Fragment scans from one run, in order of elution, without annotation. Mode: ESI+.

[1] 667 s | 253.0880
# mass	I
195.0367	1.00
116.9693	0.43
59.0645	0.42
253.0889	0.08
134.9798	0.04
152.9895	0.03
88.9389	0.03

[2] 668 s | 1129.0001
# mass	I
1015.8651	1.00
1129.0067	0.27
1003.8596	0.11
855.7431	0.10
575.5035	0.04
599.5002	0.03
573.4856	0.02
577.5182	0.02

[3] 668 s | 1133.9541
# mass	I
1133.9661	1.00
1015.8651	0.28
1129.0060	0.16
855.7404	0.09
877.7272	0.06
939.8353	0.05
575.5038	0.04
1003.8669	0.02
599.5038	0.02
577.5192	0.02
573.4888	0.02
851.7114	0.01
829.7263	0.01
603.5314	0.01
601.5192	0.01
1128.8602	0.01
837.7339	0.01

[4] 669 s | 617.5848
# mass	I
617.5829	1.00
563.5377	0.34
558.1656	0.01
615.6398	0.01
71.0883	0.01

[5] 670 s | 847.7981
# mass	I
617.5831	1.00
563.5393	0.18
574.4897	0.14
550.4880	0.14
576.5035	0.13
591.5691	0.12
565.5557	0.10
617.1784	0.09
602.5223	0.08
548.4739	0.08
549.4850	0.07
575.5056	0.06
573.4877	0.05
601.5162	0.04
830.7279	0.03
547.4744	0.03
577.5117	0.02
552.5065	0.02
578.5229	0.02
615.6453	0.02
551.5059	0.01
558.1569	0.01
565.3883	0.01
579.5377	0.01

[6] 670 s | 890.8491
# mass	I
593.5846	1.00
591.5670	0.67
617.5840	0.43
589.5528	0.38
603.5330	0.33
847.6378	0.32
847.7556	0.18
873.8267	0.18
575.5011	0.13
605.5477	0.06
574.4872	0.04
577.5146	0.04
565.5555	0.04
563.5376	0.04
561.5222	0.03
602.5217	0.03
576.5069	0.03
550.4913	0.02
631.5626	0.02
619.6039	0.02
549.4859	0.02
548.4734	0.01
573.4845	0.01
590.5259	0.01
604.5419	0.01

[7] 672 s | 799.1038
# mass	I
411.0464	1.00
217.0178	0.60
605.0729	0.32
643.6016	0.28
799.1009	0.11
587.0563	0.07
393.0360	0.03
781.0857	0.02
643.5394	0.02
409.7571	0.01

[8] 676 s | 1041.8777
# mass	I
1041.8751	1.00
713.6425	0.48
715.6576	0.47
601.5172	0.39
1012.9208	0.11
995.8936	0.07
629.5473	0.05
685.6091	0.05
377.3774	0.02
687.6248	0.02
603.5338	0.02
1024.9261	0.01
711.6332	0.01
451.4117	0.01
263.2381	0.01
265.2517	0.01
743.6834	0.01
339.2912	0.01
1038.5685	0.01
977.8964	0.01
575.4995	0.01
744.6844	0.01
741.6703	0.01
713.4020	0.01
711.3810	0.01
742.6790	0.01
977.8680	0.01
657.5876	0.01

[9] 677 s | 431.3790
# mass	I
431.3797	1.00
237.0834	0.92
195.0364	0.67
165.0911	0.10
166.0947	0.10
116.9680	0.08
259.0656	0.05
167.0968	0.04
206.1246	0.02
164.1153	0.02
192.1100	0.02
205.1220	0.02
163.1117	0.02
134.9794	0.02
413.3678	0.02
403.3490	0.02
178.0931	0.01
220.1408	0.01
152.9892	0.01
150.0992	0.01

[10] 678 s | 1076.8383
# mass	I
1027.9373	1.00
1076.8420	0.50
991.8633	0.43
1017.8792	0.08
1027.8566	0.04
1018.8842	0.03
994.8754	0.01

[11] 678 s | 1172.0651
# mass	I
1172.0491	1.00
991.8649	0.60
1076.8394	0.55
1027.9308	0.34
1076.9700	0.05
1018.8821	0.04
872.7796	0.02
1017.8768	0.02
882.7549	0.02
994.8725	0.01
59.0642	0.01
898.7952	0.01
602.5235	0.01
576.5048	0.01
1017.8334	0.01
1076.5940	0.01
601.5142	0.01
603.5422	0.01

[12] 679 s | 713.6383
# mass	I
445.3679	1.00
713.6417	0.93
417.3736	0.13
307.3000	0.11
427.3549	0.10
399.3656	0.07
289.2913	0.06
385.3503	0.05
403.3594	0.05
217.0178	0.04
409.3519	0.03
165.0546	0.02
231.1396	0.02
203.1053	0.02
139.0756	0.02
165.0915	0.02
375.2900	0.02
221.1201	0.02
179.1051	0.02
291.2314	0.02
151.0785	0.02
263.1946	0.01
443.9699	0.01
249.1854	0.01
189.1290	0.01
193.0854	0.01
347.2678	0.01
319.2649	0.01

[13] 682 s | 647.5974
# mass	I
237.0822	1.00
195.0361	0.95
259.0667	0.04
645.5717	0.03
411.0542	0.03
295.2167	0.02
295.1391	0.02
453.0889	0.01
217.0180	0.01
57.0742	0.01

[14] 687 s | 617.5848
# mass	I
558.1667	1.00
615.5842	0.92
558.1503	0.32
195.0412	0.19
85.1028	0.14

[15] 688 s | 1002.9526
# mass	I
689.6421	1.00
715.6578	0.48
603.5309	0.47
687.6274	0.42
577.5184	0.36
605.5491	0.31
703.6516	0.22
705.6644	0.17
988.9253	0.16
602.5219	0.14
704.6603	0.13
702.6465	0.12
691.6559	0.08
601.5168	0.05
985.9074	0.05
631.5626	0.05
661.6136	0.05
701.6406	0.04
575.5050	0.03
717.6691	0.03
265.2536	0.02
619.5634	0.02
971.9052	0.02
659.5981	0.02
675.6239	0.02
377.3783	0.01
633.5770	0.01
591.5363	0.01

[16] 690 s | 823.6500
# mass	I
687.6260	1.00
823.6414	0.86
663.6254	0.49
661.6102	0.18
550.4863	0.11
578.5190	0.05
549.4879	0.05
524.4725	0.03
552.5067	0.03
523.4691	0.02
577.5148	0.02
663.4543	0.02
495.2646	0.02
239.2374	0.01
551.4998	0.01
349.3476	0.01
685.4674	0.01
567.4107	0.01

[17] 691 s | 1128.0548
# mass	I
1003.9384	1.00
1128.0616	0.53
993.8801	0.17
704.6595	0.14
1045.9102	0.07
703.6554	0.05
688.6306	0.04
620.5700	0.04
716.6639	0.04
592.5389	0.03
619.5627	0.02
676.6318	0.02
603.5339	0.02
687.6248	0.02
632.5652	0.02
604.5427	0.02
591.5348	0.02
631.5630	0.02
715.6489	0.02
675.6271	0.01
702.6367	0.01
1003.7470	0.01
1111.0543	0.01
986.9066	0.01

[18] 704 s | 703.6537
# mass	I
673.6478	1.00
703.6591	0.73
184.0727	0.10
509.2983	0.04
673.5168	0.03
671.5228	0.01
701.4361	0.01

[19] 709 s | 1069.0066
# mass	I
769.7045	1.00
771.7205	0.90
601.5170	0.86
1051.9603	0.27
995.8949	0.23
1065.6000	0.05
629.5464	0.04
685.6086	0.04
741.6741	0.04
1033.9484	0.03

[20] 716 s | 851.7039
# mass	I
578.5204	1.00
577.5167	0.51
552.5052	0.44
551.5013	0.24
550.4887	0.03
849.0911	0.02
549.4849	0.02
580.5357	0.02
606.5498	0.02
239.2371	0.01
834.7645	0.01
834.8273	0.01

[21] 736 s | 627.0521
# mass	I
238.9990	1.00
433.0257	0.68
609.0432	0.46
393.0338	0.39
627.0519	0.20
217.0165	0.15
450.9774	0.04
366.8841	0.01
540.8859	0.01
411.0409	0.01

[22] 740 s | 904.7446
# mass	I
904.7465	1.00
605.5468	0.42
603.5320	0.32
855.7388	0.16
604.5355	0.09
607.5604	0.06
602.5193	0.03
631.5616	0.03
577.5172	0.03
606.5524	0.03
887.7993	0.02
601.5181	0.01
599.5015	0.01
901.9634	0.01
624.5029	0.01
901.8866	0.01
622.4847	0.01
575.5023	0.01
265.2526	0.01

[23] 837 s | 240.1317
# mass	I
240.1355	1.00
158.0121	0.32
195.0354	0.16
127.0866	0.14
198.0893	0.13
85.0408	0.12
176.0225	0.09
98.9758	0.08
198.1270	0.07
198.9886	0.06
180.9777	0.06
155.1170	0.05
164.0771	0.04
84.0824	0.04
181.0974	0.03
138.9686	0.03
198.9024	0.03
149.0239	0.03
225.0418	0.03
156.0456	0.02
198.1616	0.02
199.0420	0.02
234.9977	0.02
171.0849	0.02
139.1224	0.02
199.0248	0.02
195.1201	0.02
116.9673	0.02

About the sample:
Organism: Rattus norvegicus
Preparation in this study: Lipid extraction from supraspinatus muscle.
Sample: health: rotator cuff tear; material: supraspinatus muscle; time: 60 days after surgery; setting: right shoulder
Data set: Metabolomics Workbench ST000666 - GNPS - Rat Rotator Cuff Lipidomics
